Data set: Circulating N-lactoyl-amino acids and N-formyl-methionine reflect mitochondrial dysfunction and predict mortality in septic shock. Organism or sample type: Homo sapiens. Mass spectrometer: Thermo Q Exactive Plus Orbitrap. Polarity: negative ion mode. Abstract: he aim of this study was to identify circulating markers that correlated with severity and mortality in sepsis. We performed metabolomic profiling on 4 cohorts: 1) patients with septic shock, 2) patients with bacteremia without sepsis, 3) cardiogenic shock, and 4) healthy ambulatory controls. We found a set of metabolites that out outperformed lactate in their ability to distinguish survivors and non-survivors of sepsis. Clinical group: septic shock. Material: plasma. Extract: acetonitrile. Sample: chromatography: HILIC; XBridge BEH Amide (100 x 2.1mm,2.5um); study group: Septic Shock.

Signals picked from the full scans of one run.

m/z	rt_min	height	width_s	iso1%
117.052	2.91	1.0e5	8	-
291.059	2.91	8.7e4	13	-
135.065	2.91	8.2e4	15	-
240.026	2.91	4.3e4	18	-
310.633	2.91	4.3e4	11	-
178.038	2.91	4.3e4	19	-
263.029	2.94	2.0e5	16	-
520.063	2.94	1.4e5	21	32
132.075	2.94	1.2e5	24	-
117.052	2.94	7.3e4	8	-
187.044	2.94	6.7e4	16	-
265.075	2.94	4.6e4	25	-
217.089	2.94	4.5e4	10	-
151.061	2.96	3.8e5	10	-
149.082	2.96	1.2e5	11	-
262.033	2.96	4.6e4	16	-
154.000	2.96	4.4e4	10	-
369.105	2.98	4.7e4	6	-
152.047	2.98	4.6e4	11	-
344.085	2.98	4.6e4	9	-
260.054	3.00	1.2e5	19	-
460.148	3.00	1.0e5	10	-
106.041	3.00	7.3e4	32	-
284.089	3.02	5.6e5	11	12
161.046	3.02	5.0e5	54	7
149.047	3.02	3.5e5	11	8
341.111	3.02	2.3e5	13	17
360.109	3.02	1.6e5	11	22
112.040	3.02	1.0e5	24	-
281.089	3.02	8.6e4	11	-
412.134	3.02	8.4e4	24	-
382.091	3.02	7.6e4	9	-
324.095	3.02	6.8e4	11	-
463.147	3.02	6.4e4	10	-
146.966	3.02	6.3e4	19	-
136.077	3.02	5.9e4	14	-
356.099	3.02	4.9e4	19	-
135.056	3.04	5.2e4	35	-
354.208	3.04	4.5e4	15	-
390.148	3.06	2.8e5	11	21
